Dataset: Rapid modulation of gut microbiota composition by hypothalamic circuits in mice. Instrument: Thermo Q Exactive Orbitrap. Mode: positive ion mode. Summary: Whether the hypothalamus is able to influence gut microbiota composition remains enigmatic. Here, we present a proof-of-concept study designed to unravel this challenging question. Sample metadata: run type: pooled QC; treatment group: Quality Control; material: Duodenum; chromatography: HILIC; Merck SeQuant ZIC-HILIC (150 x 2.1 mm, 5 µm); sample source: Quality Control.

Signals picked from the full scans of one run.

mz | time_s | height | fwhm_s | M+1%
300.289 | 154 | 3.9e4 | 36 | -
168.123 | 154 | 3.9e4 | 66 | -
80.037 | 154 | 3.6e4 | 72 | -
371.228 | 157 | 5.6e5 | 23 | 17
512.308 | 157 | 4.7e5 | 16 | -
276.101 | 157 | 4.6e5 | 20 | -
321.111 | 157 | 4.1e5 | 13 | -
788.543 | 157 | 3.4e5 | 20 | 53
769.481 | 157 | 2.6e5 | 13 | -
105.042 | 157 | 2.5e5 | 26 | -
420.245 | 157 | 2.5e5 | 10 | -
226.144 | 157 | 2.0e5 | 20 | -
303.155 | 157 | 1.8e5 | 13 | -
284.160 | 157 | 1.7e5 | 16 | -
505.232 | 157 | 1.4e5 | 10 | -
318.165 | 157 | 1.4e5 | 20 | -
375.169 | 157 | 1.2e5 | 23 | -
742.537 | 157 | 9.3e4 | 16 | -
315.137 | 157 | 6.9e4 | 23 | -
348.147 | 157 | 6.8e4 | 13 | -
364.153 | 157 | 5.5e4 | 20 | -
120.102 | 157 | 3.9e4 | 29 | -
224.083 | 161 | 1.5e6 | 13 | 11
189.087 | 161 | 8.2e5 | 13 | -
442.265 | 161 | 2.0e5 | 26 | -
139.050 | 161 | 1.9e5 | 13 | -
340.259 | 161 | 1.8e5 | 16 | -
276.126 | 161 | 1.8e5 | 13 | -
150.077 | 161 | 1.8e5 | 19 | -
411.260 | 161 | 1.8e5 | 20 | -
114.055 | 161 | 1.7e5 | 16 | -
666.384 | 161 | 1.1e5 | 16 | -
118.068 | 161 | 1.1e5 | 16 | -
263.085 | 161 | 9.8e4 | 10 | -
207.057 | 161 | 8.9e4 | 13 | -
628.405 | 161 | 8.6e4 | 23 | -
294.227 | 161 | 7.0e4 | 191 | -
234.133 | 161 | 5.2e4 | 13 | -
744.552 | 161 | 4.7e4 | 20 | -
474.255 | 161 | 4.5e4 | 23 | -
226.165 | 161 | 3.5e4 | 36 | -
141.066 | 161 | 3.3e4 | 26 | -
416.213 | 164 | 1.3e6 | 16 | 21
433.241 | 164 | 4.9e5 | 16 | -
510.328 | 164 | 4.5e5 | 29 | 30
513.298 | 164 | 3.3e5 | 23 | 28
152.054 | 164 | 2.5e5 | 13 | -
367.153 | 164 | 2.1e5 | 13 | -
438.269 | 164 | 2.0e5 | 10 | -
430.295 | 164 | 1.9e5 | 10 | -
282.083 | 164 | 1.5e5 | 23 | -
448.305 | 164 | 1.4e5 | 10 | -
746.568 | 164 | 1.2e5 | 26 | 40
494.311 | 164 | 1.1e5 | 13 | -
388.207 | 164 | 9.8e4 | 23 | -
532.294 | 164 | 8.6e4 | 13 | -
360.176 | 164 | 7.6e4 | 13 | -
470.261 | 164 | 6.3e4 | 13 | -
222.149 | 164 | 4.1e4 | 39 | -
130.050 | 167 | 1.1e6 | 16 | 7
498.325 | 167 | 2.4e5 | 26 | 35
245.095 | 167 | 1.5e5 | 26 | -
171.076 | 167 | 1.2e5 | 23 | -
273.144 | 167 | 5.7e4 | 23 | -
181.097 | 167 | 3.8e4 | 43 | -
184.060 | 170 | 9.5e5 | 20 | 6
294.206 | 170 | 5.4e5 | 16 | -
659.339 | 170 | 4.0e5 | 13 | -
228.086 | 170 | 3.0e5 | 13 | -
201.123 | 170 | 2.8e5 | 16 | -
316.186 | 170 | 2.2e5 | 23 | -
718.538 | 170 | 1.9e5 | 23 | 29
627.368 | 170 | 1.7e5 | 20 | 29
189.123 | 170 | 1.6e5 | 20 | -
175.107 | 170 | 1.4e5 | 16 | -
308.222 | 170 | 1.2e5 | 20 | -
462.233 | 170 | 8.9e4 | 16 | -
415.218 | 170 | 6.1e4 | 16 | -
107.060 | 170 | 5.0e4 | 117 | -
380.192 | 170 | 4.8e4 | 16 | -
325.212 | 174 | 1.2e6 | 13 | 20
290.116 | 174 | 1.2e6 | 13 | -
163.058 | 174 | 1.0e6 | 13 | -
145.032 | 174 | 9.4e5 | 13 | -
100.076 | 174 | 8.4e5 | 13 | -
229.118 | 174 | 5.5e5 | 23 | 10
661.355 | 174 | 4.3e5 | 10 | -
327.100 | 174 | 3.5e5 | 16 | 18
114.037 | 174 | 3.3e5 | 13 | -
116.053 | 174 | 3.1e5 | 13 | -
165.062 | 174 | 2.7e5 | 13 | -
163.055 | 174 | 2.6e5 | 16 | -
428.250 | 174 | 2.4e5 | 16 | 25
122.027 | 174 | 1.9e5 | 16 | -
431.232 | 174 | 1.5e5 | 13 | -
212.092 | 174 | 1.2e5 | 20 | -
528.317 | 174 | 1.0e5 | 13 | -
203.085 | 174 | 9.8e4 | 10 | -
122.060 | 174 | 9.3e4 | 13 | -
403.199 | 174 | 7.7e4 | 13 | -
75.100 | 174 | 6.9e4 | 16 | -
520.331 | 174 | 6.5e4 | 13 | -
85.061 | 174 | 4.5e4 | 59 | -
482.293 | 177 | 1.2e6 | 16 | 32
675.334 | 177 | 3.5e5 | 16 | 31
203.103 | 177 | 2.2e5 | 20 | -
382.440 | 177 | 1.6e5 | 10 | -
504.278 | 177 | 8.7e4 | 13 | -
92.037 | 177 | 4.8e4 | 56 | -
195.088 | 177 | 4.2e4 | 59 | -
116.107 | 177 | 4.2e4 | 79 | -
130.159 | 180 | 1.1e6 | 29 | -
233.113 | 180 | 8.8e5 | 13 | -
210.149 | 180 | 5.2e5 | 13 | -
215.103 | 180 | 5.1e5 | 16 | -
272.160 | 180 | 4.9e5 | 16 | -
83.058 | 180 | 4.9e5 | 29 | -
120.065 | 180 | 4.3e5 | 16 | -
60.045 | 180 | 3.9e5 | 26 | -
343.197 | 180 | 3.4e5 | 20 | -
317.189 | 180 | 3.0e5 | 16 | -
371.192 | 180 | 2.9e5 | 16 | -
263.069 | 180 | 1.6e5 | 13 | -
108.081 | 180 | 1.0e5 | 16 | -
360.213 | 180 | 8.4e4 | 20 | -
243.134 | 180 | 8.3e4 | 26 | -
460.219 | 180 | 7.8e4 | 13 | -
448.217 | 180 | 7.2e4 | 23 | -
569.364 | 180 | 4.1e4 | 16 | -
269.107 | 180 | 3.5e4 | 72 | -
360.362 | 184 | 1.1e6 | 13 | -
208.060 | 184 | 5.1e5 | 13 | -
286.176 | 184 | 1.7e5 | 32 | -
126.055 | 184 | 1.7e5 | 16 | -
147.076 | 184 | 1.6e5 | 20 | -
375.130 | 184 | 1.4e5 | 16 | -
198.076 | 184 | 9.1e4 | 26 | -
458.260 | 184 | 7.5e4 | 20 | -
137.046 | 187 | 8.0e5 | 19 | 5
91.050 | 187 | 1.6e5 | 13 | -
101.071 | 187 | 1.2e5 | 19 | -
264.053 | 187 | 1.1e5 | 16 | -
131.081 | 187 | 5.7e4 | 29 | -
103.095 | 187 | 5.1e4 | 29 | -
203.139 | 187 | 4.8e4 | 49 | -
76.074 | 190 | 1.3e6 | 10 | -
290.284 | 190 | 8.9e5 | 10 | -
134.095 | 190 | 8.3e5 | 10 | -
61.039 | 190 | 4.4e5 | 36 | -
83.064 | 190 | 3.7e5 | 16 | -
496.309 | 190 | 3.6e5 | 29 | -
83.081 | 190 | 2.8e5 | 33 | -
283.103 | 190 | 2.7e5 | 13 | -
83.065 | 190 | 1.2e5 | 13 | -
616.329 | 190 | 1.1e5 | 13 | -
633.356 | 190 | 8.1e4 | 13 | -
176.113 | 190 | 7.9e4 | 26 | -
71.060 | 190 | 6.7e4 | 42 | -
83.070 | 190 | 6.4e4 | 20 | -
272.123 | 190 | 6.1e4 | 16 | -
208.097 | 190 | 6.1e4 | 49 | -
167.081 | 190 | 6.1e4 | 26 | -
375.187 | 193 | 5.2e5 | 19 | -
303.171 | 193 | 1.5e5 | 23 | -
288.155 | 193 | 1.0e5 | 22 | -
514.283 | 197 | 1.4e6 | 26 | 27
496.272 | 197 | 1.2e6 | 29 | 31
298.346 | 197 | 5.0e5 | 10 | -
371.228 | 197 | 3.5e5 | 42 | -
240.069 | 197 | 3.0e5 | 13 | -
416.227 | 197 | 2.6e5 | 19 | -
102.062 | 197 | 2.2e5 | 10 | -
180.088 | 197 | 7.9e4 | 29 | -
198.124 | 197 | 6.1e4 | 13 | -
400.321 | 197 | 4.0e4 | 71 | -
72.081 | 200 | 7.3e5 | 130 | -
103.063 | 200 | 4.9e5 | 13 | -
92.003 | 200 | 2.4e5 | 10 | -
152.071 | 200 | 1.7e5 | 23 | -
527.368 | 200 | 1.6e5 | 13 | -
78.066 | 200 | 1.4e5 | 10 | -
510.344 | 200 | 1.1e5 | 13 | -
208.154 | 200 | 9.5e4 | 42 | -
226.159 | 200 | 7.0e4 | 16 | -
144.982 | 203 | 1.5e6 | 19 | -
515.315 | 203 | 1.5e6 | 16 | 30
61.027 | 203 | 8.7e5 | 16 | -
560.336 | 203 | 3.6e5 | 13 | -
529.294 | 203 | 3.3e5 | 13 | 25
698.353 | 203 | 1.7e5 | 23 | 45
396.310 | 203 | 9.6e4 | 19 | -
290.153 | 203 | 9.2e4 | 16 | -
212.139 | 203 | 9.0e4 | 39 | -
242.138 | 203 | 5.9e4 | 13 | -
116.107 | 203 | 4.6e4 | 19 | -
180.102 | 203 | 3.6e4 | 49 | -
132.102 | 206 | 1.7e6 | 45 | -
170.117 | 206 | 1.5e6 | 19 | 9
320.127 | 206 | 9.5e5 | 13 | -
357.213 | 206 | 4.6e5 | 16 | -
